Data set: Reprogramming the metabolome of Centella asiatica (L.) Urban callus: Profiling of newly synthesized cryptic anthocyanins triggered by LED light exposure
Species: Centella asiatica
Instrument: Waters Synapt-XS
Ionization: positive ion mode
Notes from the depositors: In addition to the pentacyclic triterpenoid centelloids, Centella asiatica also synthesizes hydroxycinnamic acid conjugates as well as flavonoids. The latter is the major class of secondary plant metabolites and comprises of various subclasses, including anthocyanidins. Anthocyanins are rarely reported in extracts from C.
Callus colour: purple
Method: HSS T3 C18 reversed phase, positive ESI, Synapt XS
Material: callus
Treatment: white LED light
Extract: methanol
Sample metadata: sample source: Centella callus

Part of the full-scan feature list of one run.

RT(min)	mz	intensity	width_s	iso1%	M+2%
0.93	215.032	3.2e2	2	-	-
0.93	286.122	2.4e2	2	-	-
0.93	231.113	5.2e2	3	-	-
0.93	259.112	3.9e2	3	-	-
0.93	172.075	2.5e2	2	-	-
0.94	195.129	7.6e2	2	-	-
0.94	247.075	5.3e2	1	-	-
0.94	393.109	4.3e2	2	-	-
0.95	371.273	4.5e2	2	-	-
0.95	213.082	2.3e2	3	-	-
0.95	474.253	6.9e2	6	-	-
0.96	247.185	7.3e2	3	18	-
0.96	189.172	2.4e2	5	-	-
0.96	261.054	2.3e2	2	-	-
0.96	201.069	2.1e2	2	-	-
0.96	371.268	3.7e2	2	-	-
0.97	189.148	6.0e2	13	-	-
0.98	185.043	2.2e2	3	-	-
0.98	201.066	2.9e2	3	-	-
0.99	189.177	2.3e2	2	-	-
0.99	446.213	2.4e2	2	-	-
1.00	517.047	5.2e2	6	-	-
1.00	466.092	2.4e2	3	-	-
1.00	351.094	3.0e2	2	-	-
1.00	158.105	2.7e2	2	-	-
1.00	462.229	2.6e2	4	-	-
1.00	524.228	3.7e2	3	-	-
1.01	231.008	2.5e2	3	-	-
1.01	208.078	2.2e2	2	-	-
1.01	162.073	4.2e2	2	-	-
1.01	319.066	2.5e2	3	-	-
1.01	163.072	2.4e2	10	-	-
1.02	455.052	2.5e2	2	-	-
1.02	384.112	5.5e2	8	-	-
1.02	284.120	2.4e2	2	-	-
1.02	433.209	2.4e2	6	-	-
1.02	466.086	2.3e2	9	-	-
1.03	490.212	4.3e2	7	-	-
1.03	354.133	3.5e2	4	-	-
1.03	184.086	3.1e2	9	-	-
1.03	723.244	2.9e2	6	-	-
1.04	707.269	3.1e2	7	39	-
1.04	158.107	2.9e2	1	-	-
1.04	442.172	4.4e2	5	-	-
1.04	263.041	3.5e2	4	-	-
1.04	362.123	2.8e2	3	-	-
1.04	461.231	2.5e2	2	-	-
1.05	203.068	5.8e2	17	-	-
1.05	543.174	6.7e2	6	-	-
1.05	162.070	5.2e2	8	-	-
1.05	362.178	3.4e2	3	-	-
1.05	461.248	2.9e2	4	-	-
1.05	723.255	3.0e2	7	34	-
1.06	354.140	2.8e2	2	44	-
1.06	158.100	2.3e2	2	-	-
1.06	522.234	2.6e2	2	-	-
1.06	385.115	2.2e2	2	-	-
1.07	176.131	3.9e2	3	-	-
1.07	261.060	3.2e2	3	-	-
1.08	180.101	3.9e2	10	-	-
1.08	273.101	3.3e2	6	-	-
1.08	198.112	2.4e2	9	-	-
1.08	544.175	2.1e2	6	-	-
1.09	174.088	4.8e2	2	-	-
1.09	522.241	2.5e2	4	35	-
1.09	362.127	3.1e2	2	-	-
1.09	289.112	2.6e2	4	-	-
1.10	174.092	4.9e2	3	-	-
1.10	263.037	3.1e2	7	-	-
1.10	201.101	2.4e2	6	-	-
1.11	354.310	2.5e2	5	-	-
1.11	362.182	3.3e2	10	-	-
1.12	343.148	2.9e2	9	-	-
1.13	148.071	2.2e2	3	-	-
1.13	260.071	3.8e2	3	-	-
1.13	226.026	2.4e2	3	-	-
1.13	351.095	4.9e2	10	-	-
1.13	446.218	2.9e2	7	-	-
1.13	522.244	2.4e2	2	-	-
1.14	191.117	5.3e2	8	-	-
1.14	182.093	2.9e2	3	-	-
1.14	362.123	2.5e2	8	-	-
1.14	176.137	2.7e2	2	-	-
1.14	442.167	2.3e2	3	-	-
1.15	203.162	2.2e2	2	-	-
1.16	261.057	2.4e2	7	-	-
1.16	281.091	2.3e2	8	-	-
1.17	284.117	4.8e2	8	-	-
1.17	146.104	4.2e2	4	-	-
1.17	522.237	2.6e2	6	-	-
1.17	263.190	2.3e2	4	-	-
1.18	446.224	2.2e2	4	-	-
1.18	461.237	3.4e2	3	-	-
1.18	490.207	2.3e2	6	-	-
1.18	280.118	2.2e2	2	-	-
1.19	180.101	3.4e2	4	-	-
1.20	461.245	4.2e2	2	-	-
1.20	273.099	2.5e2	3	-	-
1.21	219.151	3.4e2	2	-	-
1.21	490.219	2.3e2	3	-	-
